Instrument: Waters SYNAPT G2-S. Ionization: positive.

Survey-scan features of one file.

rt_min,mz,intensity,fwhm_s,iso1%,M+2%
6.74,264.0539,5.0e3,13,-,-
6.74,520.2680,4.6e3,13,-,-
6.74,363.1614,4.5e3,13,-,-
6.74,204.0333,4.3e3,13,-,-
6.74,178.1438,2.6e3,154,-,-
6.74,321.1343,2.5e3,38,-,-
6.74,721.5041,2.5e3,26,-,-
6.74,365.1272,2.0e3,17,-,-
6.74,177.1128,9.9e2,24,-,-
6.74,286.0369,9.3e2,17,-,-
6.74,544.3358,8.1e2,62,-,-
6.80,282.0493,2.5e3,29,-,-
6.80,456.3314,1.9e3,16,-,-
6.80,595.3468,1.8e3,24,-,-
6.80,360.1735,1.4e3,24,-,-
6.80,222.1698,1.1e3,142,-,-
6.80,483.2185,6.5e2,67,-,-
6.80,536.2937,6.3e2,24,-,-
6.88,142.0658,6.6e3,21,-,-
6.88,265.0343,5.9e3,17,-,-
6.88,132.1022,5.6e3,26,-,-
6.88,130.0656,4.0e3,12,-,-
6.88,249.0615,3.9e3,12,-,-
6.88,117.0577,3.6e3,21,-,-
6.88,115.0544,2.8e3,12,-,-
6.88,577.2790,2.3e3,17,-,-
6.88,599.5021,4.7e2,50,-,-
6.94,337.2090,3.7e3,16,-,-
6.94,112.1124,2.2e3,21,-,-
6.94,409.1827,1.9e3,121,-,-
6.94,136.0760,1.4e3,24,-,-
7.00,798.5338,5.9e3,34,39,-
7.00,332.2056,4.7e3,16,-,-
7.00,436.1295,2.9e3,38,26,-
7.00,230.1385,2.4e3,21,-,-
7.00,810.6048,1.6e3,32,-,-
7.00,389.2490,1.1e3,34,-,-
7.00,762.2244,8.0e2,17,-,-
7.00,763.2168,5.7e2,32,-,-
7.00,628.5377,5.7e2,46,-,-
7.00,533.3428,5.7e2,29,-,-
7.00,103.9565,5.0e2,42,-,-
7.08,496.3378,6.6e3,46,26,-
7.08,844.5235,6.4e3,21,58,39
7.08,807.5700,5.8e3,46,71,26
7.08,214.0925,5.1e3,14,-,-
7.08,820.5226,5.0e3,26,57,-
7.08,134.1178,4.6e3,17,-,-
7.08,786.5960,4.4e3,17,46,-
7.08,534.2927,4.1e3,29,-,-
7.08,784.5802,3.9e3,25,44,-
7.08,780.5490,3.7e3,24,45,-
7.08,176.0660,3.5e3,14,-,-
7.08,285.1658,3.3e3,22,-,-
7.08,810.5954,3.0e3,21,57,-
7.08,112.8962,2.7e3,17,-,-
7.08,192.0397,2.6e3,22,-,-
7.08,822.5346,2.6e3,24,-,-
7.08,524.3696,2.5e3,46,-,-
7.08,170.0492,2.3e3,14,-,-
7.08,339.0984,1.9e3,22,-,-
7.08,197.0773,1.8e3,16,-,-
7.08,824.5468,1.6e3,38,-,-
7.08,252.1709,1.6e3,17,-,-
7.08,834.5906,1.5e3,41,73,-
7.08,732.5501,1.5e3,50,-,-
7.08,114.8936,1.5e3,21,-,-
7.08,405.1275,1.4e3,29,-,-
7.08,804.5487,1.3e3,46,63,-
7.08,832.5790,1.3e3,24,60,-
7.08,497.2340,1.3e3,104,-,-
7.08,171.1493,1.3e3,25,-,-
7.08,734.5654,1.1e3,43,-,-
7.08,541.2614,9.9e2,112,-,-
7.08,103.0396,9.9e2,33,-,-
7.08,503.1057,7.9e2,34,-,-
7.08,164.1283,7.7e2,38,-,-
7.08,294.2059,7.6e2,41,-,-
7.08,136.0628,5.9e2,25,-,-
7.08,126.0921,5.9e2,58,-,-
7.08,236.0741,5.0e2,22,-,-
7.15,189.1346,5.7e3,17,-,-
7.15,301.2157,5.5e3,22,20,-
7.15,144.0657,3.9e3,17,-,-
7.15,186.0759,3.7e3,12,-,-
7.15,663.4519,3.2e3,46,40,-
7.15,126.0556,3.1e3,12,-,-
7.15,168.0663,2.3e3,17,-,-
7.15,255.0903,2.2e3,12,-,-
7.15,824.5581,2.0e3,29,-,-
7.15,522.3551,1.6e3,21,-,-
7.15,468.2803,1.3e3,12,-,-
7.15,615.4009,9.7e2,29,-,-
7.15,717.3618,7.7e2,58,-,-
7.15,549.3379,7.0e2,58,-,-
7.15,605.3685,6.6e2,46,-,-
7.15,768.5490,6.4e2,73,-,-
7.23,251.0085,6.6e3,13,-,-
7.23,183.0622,5.2e3,13,-,-
7.23,212.9786,4.2e3,13,-,-
